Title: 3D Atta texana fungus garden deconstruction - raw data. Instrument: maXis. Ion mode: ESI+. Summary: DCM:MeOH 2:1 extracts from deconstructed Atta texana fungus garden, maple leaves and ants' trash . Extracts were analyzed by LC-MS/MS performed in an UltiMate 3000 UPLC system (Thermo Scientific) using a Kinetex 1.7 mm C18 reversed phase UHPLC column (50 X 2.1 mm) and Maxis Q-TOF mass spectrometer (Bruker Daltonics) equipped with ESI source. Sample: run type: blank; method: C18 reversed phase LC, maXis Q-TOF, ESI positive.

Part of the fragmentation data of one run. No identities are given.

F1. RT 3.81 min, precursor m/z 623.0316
Peak m/z: 623.0317 559.0192 558.0157 541.0071 540.0055 478.9868 477.9888 475.9941 457.9817 455.9871 415.9714 413.9759 395.9630 393.9699 353.9546 351.9587 333.9491 331.9516 291.9365 289.9410 287.9454 269.9372
Abundance: 908 41 326 122 1000 44 379 227 67 166 148 151 39 223 52 86 47 118 39 63 43 41

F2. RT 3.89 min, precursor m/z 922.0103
Peak m/z: 922.0138 669.9758 653.0616 622.0219 516.9971 401.0894 384.9125 316.2012 301.2296 297.1344 283.2328 274.1026 230.9542 170.0775
Abundance: 1000 93 47 118 47 52 46 47 58 49 54 46 51 60

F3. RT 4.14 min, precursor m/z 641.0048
Peak m/z: 635.9825 602.0131 591.5163 542.9677 490.9636 443.1143 432.9226 381.0141 330.1972 318.9374 293.1159 290.0786 217.0365 216.1069 185.0464 145.0124 115.0720 114.0486
Abundance: 139 1000 134 144 129 136 136 191 127 132 134 160 127 139 139 160 179 170

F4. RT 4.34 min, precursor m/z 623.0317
Peak m/z: 623.0316 559.0186 558.0162 541.0067 540.0055 478.9888 477.9883 475.9928 457.9817 455.9861 415.9707 413.9768 395.9653 393.9686 373.9619 353.9553 351.9577 331.9526 291.9358 289.9410 287.9449 269.9355
Abundance: 972 45 370 128 1000 52 378 240 76 211 146 174 42 219 41 48 93 127 47 77 53 54

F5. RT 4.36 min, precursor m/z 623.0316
Peak m/z: 623.0316 559.0193 558.0165 541.0076 540.0054 478.9888 477.9888 475.9927 457.9840 455.9856 415.9717 413.9749 395.9663 393.9698 353.9547 351.9589 333.9492 331.9527 291.9369 290.9252 289.9409 269.9353
Abundance: 918 46 334 111 1000 54 425 240 81 221 150 146 47 219 48 73 45 110 43 43 77 42

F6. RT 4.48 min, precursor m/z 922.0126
Peak m/z: 922.0074 908.9738 850.4528 711.1301 681.0776 668.9857 650.2391 634.9317 632.9872 622.0217 610.9272 522.9865 490.7761 337.2873 321.1284 302.1445 301.1406 225.0975 215.0066
Abundance: 1000 54 50 51 54 55 50 53 73 53 54 53 54 52 60 118 49 49 49

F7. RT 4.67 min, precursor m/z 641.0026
Peak m/z: 640.9950 619.9689 603.0308 602.0258 539.9935 460.2136 457.4672 442.9298 422.4964 395.0181 336.8413 331.7890 317.1982 275.1391 250.1774 250.0203 239.0945 233.1582 229.9680 218.2027 167.0255 100.9895
Abundance: 229 245 263 1000 154 169 151 169 174 221 211 201 198 148 253 164 148 169 156 177 182 182

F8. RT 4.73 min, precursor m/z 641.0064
Peak m/z: 640.9982 603.0215 602.0222 520.0010 518.0093 495.0765 474.9442 455.9910 425.4928 425.2838 392.0952 357.0549 333.1212 331.2199 295.2058 268.8675 250.0838 164.9118
Abundance: 296 375 1000 221 344 241 308 217 217 225 296 221 217 245 292 249 249 257

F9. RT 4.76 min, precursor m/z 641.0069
Peak m/z: 641.0047 617.9797 603.0201 602.0353 498.1263 477.5002 445.9990 313.2071 301.1516 301.0281 190.9752 169.0119 164.9190
Abundance: 205 248 179 1000 160 165 176 197 155 147 248 152 149

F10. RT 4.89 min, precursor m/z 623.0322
Peak m/z: 623.0322 559.0191 558.0167 541.0081 540.0057 478.9864 477.9890 475.9938 457.9823 455.9863 415.9719 413.9770 393.9695 373.9630 353.9531 351.9598 331.9525 329.9560 291.9393 289.9417 287.9461 269.9351
Abundance: 953 47 356 124 1000 50 379 239 70 205 140 160 254 46 48 91 138 45 46 76 53 55

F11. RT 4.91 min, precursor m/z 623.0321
Peak m/z: 623.0317 558.0172 541.0083 540.0064 478.9908 477.9888 475.9940 457.9827 455.9871 415.9712 413.9755 395.9668 393.9696 373.9652 353.9542 351.9590 333.9511 331.9520 290.9251 289.9412 287.9466 269.9356
Abundance: 959 369 132 1000 51 414 245 64 202 151 177 55 287 47 52 92 48 133 47 90 53 55

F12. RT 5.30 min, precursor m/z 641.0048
Peak m/z: 640.9979 602.0259 582.0248 571.9392 569.0490 556.9849 553.9643 460.9832 446.9556 401.0760 343.0574 331.2195 324.0040 256.8131 227.1277 219.0965 193.0800 191.0701 169.0780
Abundance: 292 1000 203 192 217 199 192 274 192 249 210 228 242 192 263 470 256 302 196

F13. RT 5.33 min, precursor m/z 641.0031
Peak m/z: 617.9578 603.0082 602.0250 583.0069 565.2025 529.2233 479.8539 375.0288 358.9592 351.0764 313.0994 298.9159 259.0164 222.0580
Abundance: 322 174 1000 177 212 187 180 170 177 177 174 187 193 196

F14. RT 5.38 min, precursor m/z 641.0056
Peak m/z: 603.0219 602.0143 529.0137 514.9138 475.2607 453.1537 437.1815 295.2705 217.0415 137.0945
Abundance: 202 1000 180 183 240 169 207 153 144 153

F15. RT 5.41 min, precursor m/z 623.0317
Peak m/z: 623.0314 559.0178 558.0168 541.0089 540.0059 478.9872 477.9882 475.9933 457.9804 455.9851 415.9718 413.9758 395.9645 393.9696 353.9541 351.9593 331.9533 329.9578 291.9356 289.9420 287.9443 125.9888
Abundance: 888 49 347 112 1000 56 389 249 64 218 128 159 54 238 48 108 125 52 51 82 60 52

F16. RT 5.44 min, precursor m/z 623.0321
Peak m/z: 623.0326 559.0172 558.0165 541.0078 540.0057 478.9840 477.9884 475.9940 457.9828 455.9869 415.9723 413.9761 393.9698 373.9623 353.9538 351.9581 333.9484 331.9526 329.9571 289.9420 287.9444 125.9890
Abundance: 906 37 323 127 1000 50 364 236 62 199 127 160 221 39 35 99 40 131 53 72 47 40

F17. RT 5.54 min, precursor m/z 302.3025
Peak m/z: 302.3022 300.2706 285.2936 284.2957 262.0623 258.2766 206.1222 202.9552 199.1522 195.0201 145.0912 134.9169 125.0537 106.0835
Abundance: 1000 43 76 144 51 41 58 41 50 48 75 45 41 123

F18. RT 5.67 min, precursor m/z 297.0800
Peak m/z: 285.0245 284.0290 283.0286 282.0479 281.0487 268.9928 267.9983 266.9959 266.0178 265.0190 248.9878 247.0100 227.0205 226.0396 225.0414 207.0302
Abundance: 143 250 1000 63 270 86 156 583 57 263 46 62 104 93 372 63

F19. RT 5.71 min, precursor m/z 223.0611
Peak m/z: 214.9785 211.0048 210.0087 209.0097 208.0325 207.0260 191.0029 169.0329 153.0179 152.0656 149.0184 145.0117 108.0801 107.0500 101.9448
Abundance: 245 423 654 1000 283 958 570 406 273 290 262 189 266 206 231

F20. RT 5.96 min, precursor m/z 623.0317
Peak m/z: 623.0314 559.0181 558.0172 541.0092 540.0061 478.9906 477.9884 475.9920 457.9836 455.9873 415.9715 413.9755 395.9649 393.9687 373.9634 353.9544 351.9594 333.9484 331.9523 291.9376 290.9264 289.9408
Abundance: 969 51 356 120 1000 47 388 232 71 233 147 139 49 248 45 55 89 45 158 45 45 66

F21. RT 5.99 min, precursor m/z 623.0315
Peak m/z: 623.0309 559.0205 558.0168 541.0073 540.0053 478.9880 477.9890 475.9921 457.9851 455.9873 415.9728 413.9758 393.9698 373.9638 353.9537 351.9605 331.9527 329.9570 291.9371 290.9269 289.9412 287.9456
Abundance: 905 48 321 121 1000 48 393 253 59 202 141 155 214 54 50 89 116 46 47 45 70 51

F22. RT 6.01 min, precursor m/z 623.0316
Peak m/z: 623.0308 559.0220 558.0161 541.0076 540.0051 478.9876 477.9880 475.9937 457.9840 455.9864 415.9710 413.9762 393.9698 373.9630 353.9564 351.9586 333.9479 331.9511 290.9231 289.9412 287.9469 269.9347
Abundance: 946 41 350 116 1000 56 420 236 68 205 158 178 246 46 47 88 46 127 48 84 55 65

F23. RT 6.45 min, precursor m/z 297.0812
Peak m/z: 285.0263 284.0269 283.0285 282.0500 281.0493 268.9884 267.9964 266.9977 266.0209 265.0161 248.9874 228.9990 227.0202 226.0408 225.0408
Abundance: 52 188 1000 53 217 60 141 475 35 168 68 37 63 87 254

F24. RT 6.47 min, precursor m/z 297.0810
Peak m/z: 285.0201 284.0289 283.0295 282.0527 281.0540 268.9953 267.9993 266.9984 266.0206 265.0176 250.9786 248.9877 239.1171 227.0257 226.0424 225.0418 207.0277 158.1909 96.0858
Abundance: 175 216 1000 98 160 59 141 598 34 141 44 72 30 68 76 457 41 39 31

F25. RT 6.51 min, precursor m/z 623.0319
Peak m/z: 623.0318 559.0175 558.0172 541.0074 540.0059 478.9868 477.9888 475.9925 457.9824 455.9872 415.9716 413.9770 395.9671 393.9704 373.9632 353.9564 351.9600 331.9526 329.9580 290.9261 289.9422 287.9463
Abundance: 863 45 325 108 1000 39 376 233 65 213 129 152 53 234 44 51 95 97 43 42 74 51

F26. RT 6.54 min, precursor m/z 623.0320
Peak m/z: 623.0321 558.0166 541.0078 540.0062 478.9814 477.9892 475.9938 457.9804 455.9864 415.9719 413.9759 395.9660 393.9693 373.9637 353.9554 351.9587 331.9522 311.9474 291.9356 290.9255 289.9420 287.9460
Abundance: 914 283 132 1000 44 385 236 64 197 137 149 42 241 43 46 74 111 43 41 48 70 62

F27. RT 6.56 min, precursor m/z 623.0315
Peak m/z: 623.0326 559.0177 558.0163 541.0076 540.0056 478.9880 477.9899 475.9924 457.9818 455.9866 415.9703 413.9762 393.9689 373.9637 353.9539 351.9586 331.9511 329.9580 291.9373 290.9258 289.9425 269.9362
Abundance: 906 50 361 123 1000 53 375 245 66 203 150 182 221 48 48 67 129 59 48 50 73 53

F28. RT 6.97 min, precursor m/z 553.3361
Peak m/z: 553.3351 551.6361 551.4873 550.6282 441.2116 365.1614 341.9613 299.0602 285.0093 228.1278 227.1204 213.1238 210.0325 205.1606 183.0984 182.0972 171.1140 163.1437 159.0911 141.0126 124.1154 109.1040
Abundance: 1000 91 65 64 116 61 68 55 77 73 69 59 64 71 54 55 53 70 76 68 55 87

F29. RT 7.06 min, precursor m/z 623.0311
Peak m/z: 623.0311 558.0157 541.0076 540.0050 478.9872 477.9885 475.9920 457.9835 455.9866 415.9702 413.9751 393.9690 373.9622 353.9543 351.9597 331.9529 329.9570 291.9386 290.9258 289.9417 287.9455 269.9358
Abundance: 872 318 119 1000 59 384 226 73 210 136 168 274 44 62 86 118 45 51 57 76 49 46

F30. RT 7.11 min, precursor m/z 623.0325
Peak m/z: 623.0315 558.0154 541.0056 540.0060 478.9882 477.9887 475.9919 457.9822 455.9856 415.9717 413.9759 395.9652 393.9700 373.9617 353.9535 351.9594 333.9475 331.9528 311.9451 291.9375 289.9413 287.9456
Abundance: 923 317 135 1000 54 381 239 76 219 140 162 50 232 56 71 82 48 142 42 45 66 57

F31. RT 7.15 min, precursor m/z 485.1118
Peak m/z: 485.1109 303.0459 302.0579 301.0586 300.0623 299.0613 287.0080 284.0290 283.0533 281.0489 267.0695 247.9992 245.0496 228.0419 227.0384 226.0397 225.0425 224.0668 223.0637 209.0214 205.1273 169.0554
Abundance: 1000 38 74 137 95 131 24 14 53 15 16 15 18 49 131 148 144 53 47 22 15 18

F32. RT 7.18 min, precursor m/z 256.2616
Peak m/z: 256.2613 218.0468 214.2182 200.1927 195.1378 192.9410 174.1062 125.1311 122.1039 116.0996 114.0870 113.0703 111.0774 102.0900
Abundance: 1000 37 30 38 42 36 40 40 40 31 59 32 46 216

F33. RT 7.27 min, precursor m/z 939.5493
Peak m/z: 939.5436 765.9337 664.2702 663.2603 662.2623 661.2564 648.2484 632.2267 631.2326 630.2295 629.2267 597.2053 575.2352 574.1936 559.2068 558.1917 557.1782 556.1868 412.2086 211.1503 162.9571 157.0953
Abundance: 72 59 63 61 60 145 83 77 261 733 1000 65 59 80 68 105 159 525 62 65 59 79

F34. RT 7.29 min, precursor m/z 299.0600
Peak m/z: 299.0610 286.0108 285.0239 284.0280 283.0286 282.0517 281.0480 268.9937 267.9973 266.9970 266.0220 265.0181 248.9856 247.0040 227.0363 227.0194 226.0396 225.0413 223.0319 207.0292
Abundance: 1000 24 188 232 777 67 149 86 170 417 70 173 82 27 58 61 74 298 30 40

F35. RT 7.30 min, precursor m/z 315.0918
Peak m/z: 301.0558 300.0608 299.0605 286.0216 285.0253 284.0286 283.0285 282.0484 281.0491 268.9962 267.9991 266.9979 266.0185 265.0177 248.9882 247.0112 228.9999 227.0358 227.0232 226.0426 225.0410 223.0235
Abundance: 117 272 609 42 210 306 1000 60 105 137 206 625 50 153 80 55 52 112 105 177 684 45

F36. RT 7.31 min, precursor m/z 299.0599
Peak m/z: 299.0595 285.0273 284.0287 283.0281 282.0449 281.0505 268.9932 268.0033 266.9982 266.0285 265.0175 248.9829 247.0130 228.9970 228.0260 227.0166 226.0396 225.0426 223.0234 203.1896 108.0473 97.0617
Abundance: 1000 308 221 661 61 156 78 204 601 36 172 83 38 38 53 97 111 381 55 44 48 38

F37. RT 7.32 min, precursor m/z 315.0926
Peak m/z: 301.0592 300.0634 299.0585 287.0208 285.0277 284.0297 283.0302 282.0514 281.0487 268.9951 267.9991 266.9987 266.0204 265.0193 248.9930 247.0146 229.0015 227.0330 226.0443 225.0412 191.0033 167.0518
Abundance: 80 198 552 44 260 295 1000 43 106 144 147 901 136 145 49 44 42 144 137 721 53 50

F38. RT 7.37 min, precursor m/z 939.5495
Peak m/z: 939.5490 662.2548 661.2483 649.2332 648.2463 632.2209 631.2234 630.2196 629.2257 587.2156 576.2079 575.1937 574.1998 559.2018 558.2092 557.1967 556.1958 372.2328 286.9849 151.1142 147.0816 98.0658
Abundance: 48 128 131 46 38 81 226 356 1000 85 66 63 40 52 106 173 494 40 46 41 39 38

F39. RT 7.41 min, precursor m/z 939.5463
Peak m/z: 939.5475 878.5375 823.6176 694.5007 662.2464 661.2504 647.2451 632.2378 631.2255 630.2278 629.2244 598.2249 575.2034 574.2063 558.1940 557.1995 556.1956 349.0059 334.0191 271.2017 149.1325 97.0980
Abundance: 38 38 37 36 63 172 60 80 335 367 1000 61 40 80 160 325 520 40 38 41 36 50

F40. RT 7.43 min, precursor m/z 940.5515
Peak m/z: 682.6306 664.6315 662.2531 661.2518 647.2289 632.2197 631.2264 630.2298 629.2242 597.1844 589.2448 587.2162 576.1995 574.2009 559.2049 558.1935 557.2029 556.1943 356.9565 313.2674 195.0616 195.0018
Abundance: 34 41 100 134 44 101 199 664 1000 47 35 82 44 73 45 84 277 579 34 36 34 51

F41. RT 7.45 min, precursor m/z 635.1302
Peak m/z: 635.1289 618.1387 615.4910 456.7105 431.8441 361.0285 358.0588 357.0717 356.0708 355.0684 302.0618 301.0539 300.0580 299.0630 285.0128 281.0472 227.0376 225.0448 224.0622 223.0621 136.0613 126.0727
Abundance: 1000 46 26 27 24 28 31 113 70 67 34 35 42 96 49 32 86 33 30 37 30 33

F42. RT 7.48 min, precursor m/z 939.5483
Peak m/z: 939.5424 662.2533 661.2552 647.2282 632.2312 631.2217 630.2250 629.2245 592.5500 588.2116 587.2139 574.2289 559.1956 558.1982 557.1967 556.1956 524.2129 524.1655 337.2710 286.9951 131.0836 121.0965
Abundance: 64 64 137 47 72 220 534 1000 35 89 157 51 38 226 303 501 34 44 43 37 40 38

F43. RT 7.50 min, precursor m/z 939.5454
Peak m/z: 939.5367 924.0591 682.6300 662.2436 661.2430 647.2277 632.2222 631.2256 630.2254 629.2266 588.2281 587.2263 558.1959 557.1990 556.1954 498.1813 459.1685 286.9913 199.1510 129.0531 125.1316
Abundance: 78 39 42 68 97 32 94 206 355 1000 52 69 185 220 411 31 32 38 33 30 35

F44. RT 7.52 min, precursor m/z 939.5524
Peak m/z: 878.4670 663.2571 662.2527 661.3947 661.2528 632.2252 631.2254 630.2266 629.2241 588.2277 587.2200 575.1938 574.2081 559.1895 558.1956 557.1972 556.1921 556.1417 286.9878 197.0146 195.0001 184.0721
Abundance: 32 43 62 33 136 70 305 376 1000 35 39 35 100 31 99 227 565 34 35 33 34 35

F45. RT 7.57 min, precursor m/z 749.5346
Peak m/z: 606.5555 594.9282 578.5207 577.5187 576.5014 575.4981 337.2665 313.2780 265.2421 263.2305 240.2384 239.2356 221.2218 195.0014 184.0728 165.1632 149.1290 133.0991 123.1144 121.0985 97.0965 95.0833
Abundance: 161 118 329 1000 216 816 95 350 169 143 114 214 126 507 309 101 150 114 95 85 101 216

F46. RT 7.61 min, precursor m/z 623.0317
Peak m/z: 623.0316 558.0165 541.0075 540.0062 477.9893 475.9929 457.9842 455.9866 415.9713 413.9774 393.9699 373.9607 353.9537 351.9578 333.9489 331.9531 329.9559 311.9451 291.9382 289.9435 287.9455 269.9355
Abundance: 838 367 144 1000 380 223 73 221 130 142 248 45 49 91 43 136 48 40 52 71 54 49

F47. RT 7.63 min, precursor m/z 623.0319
Peak m/z: 623.0321 559.0190 558.0162 541.0067 540.0050 478.9884 477.9881 475.9933 457.9829 455.9872 415.9726 413.9750 393.9708 391.9740 373.9637 353.9517 351.9590 333.9467 331.9518 289.9427 287.9458 269.9342
Abundance: 886 54 337 120 1000 47 364 252 78 251 197 160 250 46 46 60 80 45 124 67 58 56

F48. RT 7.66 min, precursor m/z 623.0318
Peak m/z: 623.0319 558.0171 541.0080 540.0065 478.9857 477.9892 475.9924 457.9822 455.9871 415.9713 413.9774 395.9649 393.9702 373.9630 353.9546 351.9585 333.9467 331.9543 291.9387 290.9266 289.9440 287.9455
Abundance: 888 308 132 1000 43 402 219 75 197 169 147 44 253 53 59 89 50 116 53 64 69 51

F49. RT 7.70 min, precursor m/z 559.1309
Peak m/z: 559.1308 373.0977 361.0266 359.0666 358.0688 357.0674 356.0711 355.0688 305.0173 302.0590 301.0581 300.0621 299.0617 288.0056 287.0068 286.0087 285.0079 227.0389 226.0430 225.0438 224.0615 223.0607
Abundance: 1000 14 12 20 45 95 33 28 13 29 76 48 51 20 59 34 34 65 49 82 42 65

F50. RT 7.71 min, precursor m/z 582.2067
Peak m/z: 417.0315 416.0429 359.0256 357.0658 356.0673 355.0687 344.9724 326.9622 303.0193 301.0570 300.0610 299.0610 286.0121 285.0088 283.0323 281.0506 226.0427 225.0410 224.0661 223.0618 167.0529 149.0426
Abundance: 89 94 252 226 221 791 279 92 142 352 443 1000 120 485 107 170 96 343 92 471 533 113

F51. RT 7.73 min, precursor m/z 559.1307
Peak m/z: 559.1310 358.0671 357.0661 356.0694 355.0671 305.0168 303.0575 302.0592 301.0576 300.0618 299.0613 288.0048 287.0060 286.0085 285.0096 268.9926 228.0391 227.0396 226.0437 225.0452 224.0644 223.0620
Abundance: 1000 55 98 40 32 22 17 41 113 45 77 19 69 37 51 20 19 73 52 92 46 89

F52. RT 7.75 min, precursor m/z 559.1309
Peak m/z: 559.1307 359.0598 358.0726 357.0749 356.0576 355.0741 303.0606 302.0593 301.0570 300.0639 299.0578 288.0062 287.0038 285.0057 268.9940 228.0360 227.0431 226.0416 225.0430 224.0641 223.0621 207.0279
Abundance: 1000 28 63 125 34 41 45 58 132 78 130 35 82 60 42 34 64 134 122 40 125 34

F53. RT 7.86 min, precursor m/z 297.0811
Peak m/z: 285.0251 284.0299 283.0290 282.0520 281.0499 268.9964 267.9981 266.9965 266.0205 265.0185 248.9847 247.0129 227.0207 226.0402 225.0397 207.0295
Abundance: 180 237 1000 70 201 55 227 468 50 136 65 63 57 33 387 69

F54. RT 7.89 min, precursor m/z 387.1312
Peak m/z: 301.0578 300.0609 299.0602 284.0292 283.0284 281.0494 266.9990 225.0397 169.0506 168.0523 167.0529 149.0432 147.0635
Abundance: 90 235 874 49 187 140 50 78 57 120 1000 232 65

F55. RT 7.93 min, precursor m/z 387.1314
Peak m/z: 385.2816 327.1854 326.2041 301.0753 300.0602 299.0579 289.2828 283.0381 281.0475 268.9747 266.9923 233.0904 209.1184 205.0072 173.0914 169.0508 168.0538 167.0525 150.0493 149.0386 147.0620 121.0584
Abundance: 75 65 61 112 219 691 72 103 153 61 102 69 60 62 67 90 92 1000 90 90 83 53

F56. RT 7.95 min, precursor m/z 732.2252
Peak m/z: 590.5443 589.5481 589.5187 429.0578 373.0769 371.1041 360.0249 359.0211 357.0755 356.0750 355.0653 299.0628 285.0074 267.0071 226.0395 225.0418 223.0596 184.0707 167.0488 133.0851 124.9982 121.0987
Abundance: 43 35 41 35 35 38 34 60 41 42 250 84 64 36 41 57 103 1000 41 33 36 45

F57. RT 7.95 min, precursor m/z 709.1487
Peak m/z: 709.1476 432.0787 431.0850 373.0853 361.0323 360.0324 359.0273 358.0692 357.0678 356.0710 355.0667 300.0594 299.0643 297.0787 287.0070 286.0108 285.0079 227.0351 225.0500 224.0617 223.0645 167.0550
Abundance: 1000 49 51 41 39 47 47 67 219 142 138 78 115 41 52 37 67 46 113 81 81 31

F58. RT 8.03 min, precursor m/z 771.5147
Peak m/z: 771.5209 578.5154 577.5193 575.5007 195.0012 184.0719
Abundance: 44 44 101 33 1000 597

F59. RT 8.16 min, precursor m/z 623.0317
Peak m/z: 623.0324 559.0176 558.0151 541.0087 540.0054 478.9890 477.9885 475.9931 457.9853 455.9872 415.9709 413.9749 395.9677 393.9693 353.9526 351.9575 331.9522 329.9581 290.9276 289.9426 287.9467 269.9347
Abundance: 872 43 336 123 1000 43 335 255 57 180 161 147 39 238 49 87 127 39 49 75 61 43

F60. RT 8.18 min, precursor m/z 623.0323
Peak m/z: 623.0322 558.0164 541.0103 540.0060 478.9881 477.9890 475.9930 457.9808 455.9873 415.9725 413.9773 393.9708 373.9655 353.9574 351.9592 331.9521 292.9218 291.9363 290.9253 289.9420 287.9438 269.9347
Abundance: 830 328 122 1000 52 433 233 78 194 172 144 276 55 49 137 124 46 48 43 94 38 61
